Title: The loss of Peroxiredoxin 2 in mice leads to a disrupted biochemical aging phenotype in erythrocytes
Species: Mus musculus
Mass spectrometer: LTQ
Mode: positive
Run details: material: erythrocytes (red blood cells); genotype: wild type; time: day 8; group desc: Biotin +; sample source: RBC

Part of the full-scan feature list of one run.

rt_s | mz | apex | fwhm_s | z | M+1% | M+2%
119 | 266.2 | 1.1e4 | 2 | - | - | -
119 | 122.2 | 6.9e3 | 21 | - | - | -
119 | 179.1 | 1.4e4 | 21 | - | - | -
120 | 194.1 | 1.9e4 | 41 | - | - | -
120 | 278.4 | 1.2e4 | 4 | - | - | -
120 | 190.1 | 1.5e4 | 21 | - | - | -
121 | 316.2 | 2.1e4 | 2 | - | - | -
121 | 317.2 | 8.8e3 | 3 | - | - | -
121 | 422.0 | 7.9e3 | 3 | - | - | -
122 | 394.4 | 3.4e4 | 6 | - | - | -
122 | 242.1 | 1.9e4 | 2 | - | - | -
122 | 409.2 | 8.4e3 | 2 | - | - | -
123 | 445.1 | 2.1e4 | 2 | 1 | 20 | 14
124 | 205.1 | 2.6e4 | 20 | - | - | -
126 | 229.0 | 2.2e4 | 2 | - | - | -
126 | 329.9 | 1.5e4 | 5 | - | - | -
126 | 235.1 | 1.0e4 | 18 | - | - | -
127 | 233.3 | 1.8e4 | 8 | - | - | -
127 | 279.9 | 2.2e4 | 4 | 1 | 22 | -
128 | 410.1 | 8.0e3 | 8 | - | - | -
128 | 284.1 | 7.0e3 | 7 | - | - | -
128 | 289.1 | 7.1e3 | 3 | - | - | -
130 | 394.4 | 3.8e4 | 4 | - | - | -
130 | 146.1 | 2.9e4 | 3 | - | - | -
131 | 129.1 | 6.1e4 | 3 | - | - | -
131 | 300.2 | 2.0e4 | 2 | - | - | -
131 | 599.4 | 7.5e3 | 1 | - | - | -
132 | 273.1 | 6.9e3 | 9 | - | - | -
132 | 340.9 | 1.0e4 | 4 | - | - | -
133 | 232.1 | 2.9e4 | 3 | - | - | -
133 | 344.0 | 1.2e4 | 2 | - | - | -
133 | 521.9 | 1.1e4 | 2 | - | - | -
133 | 836.5 | 8.4e3 | 3 | - | - | -
133 | 444.0 | 8.1e3 | 3 | - | - | -
133 | 517.6 | 6.7e3 | 3 | - | - | -
133 | 426.0 | 6.7e3 | 3 | - | - | -
133 | 603.8 | 3.7e4 | 2 | 1 | 45 | -
133 | 309.0 | 1.5e4 | 2 | - | - | -
133 | 318.0 | 1.4e4 | 3 | - | - | -
133 | 316.1 | 1.0e4 | 2 | - | - | -
133 | 312.4 | 9.8e3 | 7 | - | - | -
133 | 403.7 | 8.3e3 | 4 | 1 | 37 | -
133 | 269.1 | 7.9e3 | 6 | - | - | -
133 | 518.9 | 7.7e3 | 3 | - | - | -
133 | 310.2 | 7.1e3 | 3 | - | - | -
133 | 308.2 | 1.4e4 | 2 | - | - | -
133 | 340.1 | 1.1e4 | 2 | 1 | 23 | -
133 | 294.1 | 6.9e3 | 2 | - | - | -
134 | 117.1 | 1.2e4 | 8 | - | - | -
135 | 205.1 | 4.0e4 | 3 | - | - | -
135 | 256.1 | 6.2e4 | 3 | 1 | 21 | -
135 | 411.9 | 1.4e4 | 5 | - | - | -
136 | 445.1 | 1.8e4 | 3 | - | - | -
136 | 239.2 | 1.6e4 | 10 | - | - | -
136 | 255.2 | 1.5e4 | 15 | - | - | -
136 | 261.1 | 1.4e4 | 3 | - | - | -
136 | 253.1 | 8.2e3 | 4 | - | - | -
136 | 275.1 | 1.9e4 | 2 | - | - | -
136 | 284.1 | 1.5e4 | 2 | - | - | -
136 | 164.0 | 4.4e4 | 23 | - | - | -
136 | 411.1 | 1.7e4 | 9 | - | - | -
136 | 278.3 | 1.1e4 | 5 | - | - | -
136 | 289.1 | 7.2e3 | 3 | - | - | -
137 | 244.1 | 2.2e4 | 2 | - | - | -
137 | 267.1 | 8.2e3 | 5 | - | - | -
138 | 336.4 | 7.7e3 | 3 | - | - | -
139 | 300.3 | 4.4e4 | 2 | - | - | -
139 | 144.2 | 1.1e4 | 66 | - | - | -
139 | 599.3 | 8.1e3 | 2 | - | - | -
140 | 121.1 | 3.5e4 | 16 | - | - | -
140 | 445.0 | 2.5e4 | 2 | - | - | -
140 | 246.1 | 1.7e4 | 2 | - | - | -
140 | 357.2 | 7.6e3 | 2 | 1 | 24 | -
140 | 118.1 | 1.5e4 | 45 | - | - | -
141 | 283.1 | 1.2e4 | 7 | - | - | -
141 | 235.1 | 1.2e4 | 21 | - | - | -
142 | 113.2 | 9.9e3 | 24 | - | - | -
142 | 408.9 | 8.8e3 | 18 | - | - | -
143 | 105.1 | 1.3e4 | 22 | - | - | -
144 | 260.0 | 1.3e4 | 16 | - | - | -
144 | 328.1 | 8.0e3 | 3 | - | - | -
144 | 445.1 | 4.6e4 | 2 | 1 | 28 | 16
144 | 533.1 | 1.1e4 | 1 | 1 | 23 | -
145 | 410.9 | 2.2e4 | 9 | - | - | -
146 | 125.2 | 1.1e4 | 25 | - | - | -
147 | 445.0 | 5.4e4 | 2 | 1 | 22 | 8
147 | 178.1 | 1.7e4 | 24 | - | - | -
147 | 473.1 | 7.8e3 | 2 | - | - | -
148 | 468.1 | 3.2e4 | 3 | 1 | 26 | 17
148 | 416.2 | 1.6e4 | 3 | - | - | -
149 | 261.1 | 1.7e4 | 2 | - | - | -
149 | 507.8 | 9.4e3 | 3 | - | - | -
149 | 264.1 | 8.6e3 | 7 | - | - | -
149 | 259.2 | 8.1e3 | 9 | - | - | -
149 | 300.1 | 4.7e4 | 2 | - | - | -
149 | 411.6 | 3.5e4 | 20 | - | - | -
149 | 188.1 | 2.8e4 | 4 | - | - | -
149 | 201.0 | 2.8e4 | 19 | - | - | -
149 | 301.0 | 1.6e4 | 2 | - | - | -
149 | 299.1 | 1.2e4 | 4 | - | - | -
149 | 305.2 | 6.7e3 | 3 | - | - | -
150 | 206.1 | 3.9e4 | 3 | - | - | -
150 | 319.2 | 1.3e4 | 2 | - | - | -
150 | 226.1 | 1.0e4 | 19 | - | - | -
150 | 297.1 | 8.8e3 | 11 | - | - | -
150 | 394.4 | 4.6e4 | 4 | - | - | -
150 | 184.1 | 2.0e4 | 22 | - | - | -
151 | 328.2 | 1.7e4 | 2 | - | - | -
151 | 177.0 | 1.5e4 | 24 | - | - | -
151 | 333.2 | 7.8e3 | 2 | - | - | -
152 | 418.4 | 1.0e4 | 13 | - | - | -
152 | 474.1 | 2.6e4 | 2 | 1 | 29 | -
152 | 165.0 | 2.5e4 | 66 | - | - | -
152 | 441.8 | 1.2e4 | 3 | - | - | -
153 | 410.5 | 1.3e4 | 7 | - | - | -
153 | 409.9 | 1.3e4 | 8 | - | - | -
154 | 124.1 | 6.7e4 | 46 | - | - | -
154 | 274.1 | 7.6e3 | 7 | - | - | -
154 | 122.2 | 6.8e3 | 23 | - | - | -
154 | 227.2 | 3.6e4 | 2 | - | - | -
154 | 284.1 | 2.3e4 | 3 | - | - | -
154 | 228.1 | 2.3e4 | 3 | - | - | -
154 | 214.1 | 2.0e4 | 3 | - | - | -
154 | 220.1 | 1.4e4 | 15 | - | - | -
154 | 250.2 | 9.3e3 | 4 | - | - | -
154 | 286.1 | 9.2e3 | 10 | - | - | -
154 | 275.0 | 8.7e3 | 2 | - | - | -
154 | 273.1 | 8.2e3 | 8 | - | - | -
155 | 219.1 | 2.5e4 | 2 | - | - | -
155 | 179.1 | 2.4e4 | 3 | - | - | -
155 | 159.1 | 1.6e4 | 24 | - | - | -
155 | 323.4 | 1.6e4 | 40 | - | - | -
155 | 161.0 | 1.6e4 | 23 | - | - | -
155 | 189.1 | 1.5e4 | 24 | - | - | -
155 | 104.2 | 1.2e4 | 24 | - | - | -
155 | 329.1 | 1.0e4 | 10 | - | - | -
155 | 249.2 | 8.9e3 | 4 | - | - | -
155 | 336.3 | 8.3e3 | 3 | - | - | -
155 | 192.1 | 4.9e4 | 2 | - | - | -
155 | 261.2 | 3.4e4 | 2 | - | - | -
155 | 162.1 | 1.7e4 | 45 | - | - | -
155 | 221.1 | 1.4e4 | 3 | - | - | -
155 | 193.2 | 1.3e4 | 22 | - | - | -
155 | 262.1 | 1.1e4 | 6 | - | - | -
156 | 359.0 | 5.1e4 | 2 | - | - | -
156 | 171.1 | 4.9e4 | 21 | - | - | -
156 | 300.0 | 2.9e4 | 1 | - | - | -
156 | 190.1 | 2.9e4 | 3 | - | - | -
156 | 358.1 | 2.3e4 | 2 | - | - | -
156 | 360.0 | 2.3e4 | 2 | 1 | 27 | -
156 | 584.8 | 1.8e4 | 1 | - | - | -
156 | 229.1 | 1.5e4 | 4 | - | - | -
156 | 375.0 | 2.9e4 | 2 | 1 | 15 | 10
156 | 352.8 | 2.1e4 | 2 | - | - | -
156 | 329.4 | 2.1e4 | 3 | - | - | -
157 | 311.0 | 1.6e4 | 4 | - | - | -
157 | 589.9 | 1.5e4 | 2 | - | - | -
157 | 405.9 | 1.3e4 | 2 | - | - | -
157 | 407.9 | 1.2e4 | 2 | - | - | -
157 | 315.2 | 1.1e4 | 4 | - | - | -
157 | 428.2 | 7.7e3 | 3 | - | - | -
157 | 403.3 | 6.9e3 | 3 | - | - | -
157 | 591.1 | 4.8e4 | 2 | 1 | 38 | -
157 | 245.0 | 4.6e4 | 3 | - | - | -
157 | 458.2 | 4.5e4 | 3 | 1 | 34 | -
157 | 384.3 | 3.4e4 | 2 | - | - | -
157 | 216.2 | 2.7e4 | 5 | - | - | -
157 | 407.1 | 2.5e4 | 3 | - | - | -
157 | 433.1 | 2.1e4 | 2 | 1 | 38 | 23
157 | 595.0 | 1.5e4 | 2 | 1 | 42 | -
157 | 452.8 | 1.4e4 | 1 | - | - | -
157 | 285.1 | 1.3e4 | 9 | - | - | -
157 | 455.4 | 1.3e4 | 2 | - | - | -
157 | 382.2 | 1.1e4 | 2 | - | - | -
157 | 383.1 | 1.0e4 | 4 | - | - | -
157 | 317.9 | 8.7e3 | 4 | - | - | -
157 | 425.3 | 7.8e3 | 4 | - | - | -
157 | 776.1 | 7.4e3 | 1 | - | - | -
157 | 502.7 | 6.8e3 | 3 | 1 | 45 | -
158 | 622.7 | 6.1e4 | 2 | 1 | 28 | 5
158 | 244.0 | 4.9e4 | 2 | - | - | -
158 | 590.9 | 4.5e4 | 3 | 1 | 41 | -
158 | 574.0 | 3.7e4 | 2 | - | - | -
158 | 223.1 | 3.5e4 | 13 | - | - | -
158 | 574.9 | 3.3e4 | 4 | 1 | 42 | 26
158 | 422.1 | 2.9e4 | 2 | - | - | -
158 | 366.9 | 2.9e4 | 2 | - | - | -
158 | 614.8 | 2.8e4 | 2 | - | - | -
158 | 573.2 | 2.6e4 | 2 | - | - | -
158 | 431.2 | 2.3e4 | 2 | 1 | 29 | -
158 | 611.0 | 2.1e4 | 1 | 1 | 36 | -
158 | 609.1 | 1.8e4 | 2 | 1 | 61 | -
158 | 628.2 | 1.5e4 | 2 | 1 | 36 | 25
158 | 215.1 | 1.5e4 | 25 | - | - | -
158 | 618.9 | 1.3e4 | 3 | 1 | 19 | -
158 | 602.9 | 1.2e4 | 2 | - | - | -
158 | 600.0 | 1.2e4 | 2 | - | - | -
158 | 389.2 | 1.1e4 | 4 | - | - | -
158 | 451.7 | 9.9e3 | 3 | - | - | -
158 | 613.2 | 9.3e3 | 4 | - | - | -
158 | 467.0 | 9.1e3 | 3 | 1 | 44 | -
158 | 640.4 | 8.7e3 | 2 | - | - | -
158 | 293.1 | 8.5e3 | 4 | - | - | -
158 | 243.2 | 8.2e3 | 3 | - | - | -
158 | 321.1 | 7.1e3 | 3 | - | - | -
158 | 620.8 | 6.9e3 | 2 | - | - | -
158 | 367.2 | 6.9e4 | 3 | - | - | -
158 | 384.8 | 6.4e4 | 3 | - | - | -
158 | 606.0 | 5.0e4 | 2 | 1 | 55 | -
158 | 206.2 | 3.8e4 | 4 | - | - | -
158 | 301.9 | 3.3e4 | 3 | - | - | -
158 | 383.5 | 2.2e4 | 4 | - | - | -
158 | 423.1 | 2.0e4 | 2 | - | - | -
158 | 313.0 | 1.8e4 | 6 | - | - | -
158 | 254.1 | 1.5e4 | 2 | - | - | -
158 | 413.1 | 1.3e4 | 2 | - | - | -
158 | 604.1 | 1.3e4 | 4 | - | - | -
158 | 601.8 | 1.2e4 | 2 | - | - | -
158 | 336.6 | 1.0e4 | 4 | - | - | -
158 | 430.3 | 9.6e3 | 2 | - | - | -
158 | 421.4 | 9.2e3 | 2 | - | - | -
158 | 469.0 | 8.7e3 | 2 | - | - | -
158 | 454.5 | 8.5e3 | 2 | - | - | -
158 | 310.4 | 8.3e3 | 3 | - | - | -
158 | 306.0 | 7.0e3 | 4 | - | - | -
158 | 316.0 | 3.6e4 | 3 | 1 | 21 | -
158 | 286.9 | 2.2e4 | 4 | - | - | -
158 | 600.8 | 1.4e4 | 4 | - | - | -
158 | 460.2 | 7.5e3 | 3 | 1 | 37 | -
159 | 301.1 | 1.5e4 | 6 | - | - | -
159 | 304.9 | 7.7e3 | 4 | - | - | -
159 | 304.0 | 7.4e3 | 15 | - | - | -
159 | 164.1 | 3.0e4 | 6 | - | - | -
159 | 140.2 | 1.2e4 | 4 | - | - | -
160 | 411.1 | 3.0e4 | 9 | - | - | -
160 | 175.0 | 2.4e4 | 7 | - | - | -
160 | 148.3 | 2.3e4 | 6 | - | - | -
160 | 268.2 | 1.9e4 | 3 | - | - | -
161 | 344.1 | 6.3e4 | 2 | 1 | 18 | -
161 | 179.1 | 1.3e4 | 5 | - | - | -
161 | 144.2 | 1.3e4 | 7 | - | - | -
161 | 426.0 | 1.0e4 | 3 | - | - | -
161 | 409.3 | 9.3e3 | 12 | - | - | -
161 | 122.2 | 7.3e3 | 5 | - | - | -
161 | 267.1 | 7.0e3 | 5 | - | - | -
161 | 104.2 | 1.5e4 | 6 | - | - | -
161 | 280.1 | 9.6e3 | 6 | - | - | -
162 | 258.1 | 1.9e4 | 2 | - | - | -
162 | 357.4 | 1.7e4 | 2 | - | - | -
162 | 363.1 | 8.8e3 | 2 | - | - | -
162 | 199.0 | 5.2e4 | 6 | - | - | -
162 | 372.2 | 1.8e4 | 2 | 1 | 21 | -
162 | 221.1 | 8.4e3 | 4 | - | - | -
162 | 487.1 | 7.3e3 | 2 | 1 | 18 | -
163 | 121.1 | 2.6e4 | 5 | - | - | -
163 | 177.0 | 1.6e4 | 6 | - | - | -
163 | 408.9 | 9.3e3 | 3 | - | - | -
163 | 336.9 | 7.4e3 | 4 | - | - | -
163 | 317.3 | 7.1e3 | 5 | - | - | -
163 | 209.1 | 3.4e4 | 2 | - | - | -
163 | 212.1 | 1.6e4 | 6 | - | - | -
163 | 156.2 | 2.2e4 | 3 | - | - | -
163 | 158.2 | 2.0e4 | 7 | - | - | -
163 | 329.1 | 1.9e4 | 4 | - | - | -
163 | 653.9 | 1.3e4 | 3 | - | - | -
163 | 332.0 | 8.0e3 | 2 | - | - | -
164 | 384.0 | 3.0e4 | 2 | - | - | -
164 | 230.0 | 1.7e4 | 2 | - | - | -
164 | 299.0 | 1.5e4 | 4 | - | - | -
164 | 336.1 | 1.2e4 | 3 | - | - | -
164 | 502.1 | 7.3e3 | 2 | - | - | -
164 | 222.0 | 4.4e4 | 2 | - | - | -
164 | 851.7 | 3.8e4 | 2 | - | - | -
164 | 416.1 | 2.6e4 | 2 | - | - | -
164 | 456.0 | 2.3e4 | 2 | - | - | -
164 | 154.3 | 2.1e4 | 3 | - | - | -
164 | 610.1 | 2.0e4 | 2 | - | - | -
164 | 497.9 | 2.0e4 | 3 | 1 | 34 | -
164 | 238.2 | 2.0e4 | 2 | - | - | -
164 | 308.1 | 1.9e4 | 3 | - | - | -
164 | 261.1 | 1.7e4 | 2 | - | - | -
164 | 409.7 | 1.7e4 | 9 | - | - | -
164 | 477.5 | 1.5e4 | 3 | - | - | -
164 | 352.3 | 1.5e4 | 4 | - | - | -
164 | 511.8 | 1.5e4 | 3 | - | - | -
164 | 386.8 | 1.5e4 | 3 | - | - | -
164 | 805.6 | 1.3e4 | 3 | - | - | -
164 | 263.2 | 1.1e4 | 4 | - | - | -
164 | 347.2 | 1.1e4 | 3 | - | - | -
164 | 608.1 | 1.0e4 | 3 | - | - | -
164 | 365.9 | 9.9e3 | 2 | - | - | -
165 | 595.9 | 5.3e4 | 2 | 1 | 30 | -
165 | 259.8 | 4.2e4 | 2 | - | - | -
165 | 592.7 | 4.2e4 | 3 | - | - | -
165 | 224.0 | 2.5e4 | 19 | - | - | -
165 | 286.3 | 2.3e4 | 3 | - | - | -
165 | 231.1 | 2.2e4 | 7 | - | - | -
165 | 385.8 | 2.0e4 | 3 | - | - | -
165 | 346.1 | 1.6e4 | 2 | - | - | -
165 | 334.0 | 1.6e4 | 2 | - | - | -
165 | 651.0 | 1.5e4 | 3 | - | - | -
165 | 349.8 | 1.4e4 | 2 | - | - | -
165 | 509.9 | 1.4e4 | 3 | - | - | -
165 | 305.9 | 1.3e4 | 3 | - | - | -
165 | 482.8 | 1.3e4 | 2 | - | - | -
165 | 337.9 | 1.3e4 | 3 | - | - | -
165 | 437.2 | 1.1e4 | 3 | - | - | -
165 | 504.5 | 1.1e4 | 2 | - | - | -
165 | 469.2 | 1.0e4 | 3 | - | - | -
165 | 273.1 | 1.0e4 | 16 | - | - | -
165 | 341.6 | 9.4e3 | 2 | - | - | -
165 | 483.8 | 9.4e3 | 4 | - | - | -
165 | 654.9 | 7.9e3 | 3 | - | - | -
165 | 499.8 | 7.8e3 | 3 | - | - | -
165 | 365.2 | 7.2e3 | 3 | - | - | -
165 | 330.9 | 2.0e4 | 4 | - | - | -
165 | 589.9 | 1.7e4 | 2 | - | - | -
165 | 412.9 | 1.6e4 | 7 | - | - | -
165 | 310.0 | 1.4e4 | 3 | - | - | -
165 | 367.6 | 1.3e4 | 4 | - | - | -
165 | 523.1 | 1.0e4 | 1 | 1 | 47 | -
165 | 357.8 | 9.3e3 | 2 | - | - | -
165 | 661.7 | 7.8e3 | 3 | - | - | -
165 | 343.7 | 6.8e3 | 4 | - | - | -
166 | 333.1 | 1.2e4 | 3 | - | - | -
166 | 312.0 | 8.0e3 | 3 | - | - | -
166 | 115.2 | 1.4e4 | 11 | - | - | -
166 | 254.2 | 8.7e3 | 11 | - | - | -
166 | 309.2 | 7.0e3 | 2 | - | - | -
167 | 272.1 | 2.2e4 | 3 | - | - | -
167 | 328.2 | 1.5e4 | 2 | - | - | -
167 | 274.1 | 1.1e4 | 3 | - | - | -
167 | 430.2 | 5.3e4 | 2 | 1 | 28 | 8
167 | 170.1 | 2.6e4 | 49 | - | - | -
167 | 408.8 | 7.4e3 | 4 | - | - | -
168 | 412.1 | 2.8e4 | 5 | - | - | -
168 | 458.9 | 7.2e3 | 2 | - | - | -
169 | 270.1 | 2.1e4 | 2 | - | - | -
169 | 252.1 | 2.1e4 | 2 | - | - | -
169 | 257.2 | 1.8e4 | 3 | - | - | -
169 | 116.2 | 1.4e4 | 19 | - | - | -
169 | 414.1 | 8.1e3 | 5 | - | - | -
169 | 560.2 | 1.9e4 | 2 | 1 | 31 | -
169 | 318.1 | 1.2e4 | 2 | - | - | -
169 | 500.1 | 9.9e3 | 3 | - | - | -
169 | 340.2 | 1.8e4 | 2 | - | - | -
169 | 339.2 | 9.4e3 | 2 | - | - | -
169 | 341.2 | 8.8e3 | 3 | - | - | -
169 | 547.1 | 7.6e3 | 3 | - | - | -
170 | 323.2 | 1.5e4 | 6 | - | - | -
170 | 227.1 | 8.9e3 | 11 | - | - | -
170 | 122.2 | 8.0e3 | 11 | - | - | -
170 | 121.2 | 2.5e4 | 11 | - | - | -
170 | 131.2 | 1.4e4 | 12 | - | - | -
171 | 402.2 | 6.6e4 | 2 | 1 | 22 | 6
171 | 458.9 | 1.1e4 | 1 | - | - | -
172 | 407.3 | 1.0e4 | 4 | - | - | -
172 | 416.1 | 1.3e4 | 1 | - | - | -
172 | 286.1 | 8.3e3 | 11 | - | - | -
172 | 237.1 | 8.0e3 | 10 | - | - | -
173 | 208.1 | 1.7e4 | 11 | - | - | -
173 | 221.1 | 8.2e3 | 12 | - | - | -
173 | 811.0 | 7.4e3 | 4 | 1 | 75 | -
173 | 258.1 | 9.9e3 | 10 | - | - | -
173 | 194.1 | 3.3e4 | 4 | - | - | -
173 | 127.2 | 1.8e4 | 88 | - | - | -
174 | 278.3 | 1.0e4 | 10 | - | - | -
174 | 412.6 | 9.6e3 | 4 | - | - | -
174 | 243.1 | 8.8e3 | 10 | - | - | -
174 | 287.1 | 7.6e3 | 5 | - | - | -
175 | 408.9 | 7.9e3 | 3 | - | - | -
176 | 364.9 | 3.6e4 | 2 | 1 | 33 | -
176 | 347.2 | 2.4e4 | 2 | - | - | -
176 | 364.2 | 1.3e4 | 3 | - | - | -
176 | 348.1 | 1.2e4 | 2 | 1 | 32 | -
176 | 415.2 | 1.2e4 | 2 | - | - | -
176 | 387.0 | 7.3e3 | 2 | - | - | -
176 | 303.1 | 8.5e3 | 11 | - | - | -
177 | 394.4 | 6.6e4 | 3 | - | - | -
177 | 639.0 | 4.5e4 | 2 | - | - | -
177 | 268.1 | 2.9e4 | 3 | - | - | -
177 | 107.2 | 1.3e4 | 25 | - | - | -
177 | 351.4 | 1.2e4 | 2 | - | - | -
177 | 426.0 | 1.1e4 | 15 | - | - | -
177 | 389.2 | 1.0e4 | 3 | - | - | -
177 | 387.3 | 8.3e3 | 2 | - | - | -
177 | 356.0 | 7.9e3 | 2 | - | - | -
177 | 570.9 | 7.7e3 | 3 | - | - | -
177 | 439.2 | 7.4e3 | 5 | - | - | -
177 | 637.7 | 6.9e4 | 2 | - | - | -
177 | 490.6 | 6.8e4 | 2 | 1 | 38 | 5
177 | 639.8 | 6.1e4 | 2 | 1 | 40 | -
177 | 489.7 | 4.5e4 | 2 | - | - | -
177 | 266.0 | 2.7e4 | 2 | - | - | -
177 | 318.0 | 1.8e4 | 2 | - | - | -
177 | 379.8 | 1.8e4 | 1 | 1 | 31 | -
177 | 376.9 | 1.7e4 | 3 | - | - | -
177 | 433.1 | 1.4e4 | 1 | - | - | -
177 | 275.3 | 1.3e4 | 2 | - | - | -
177 | 427.9 | 1.3e4 | 2 | - | - | -
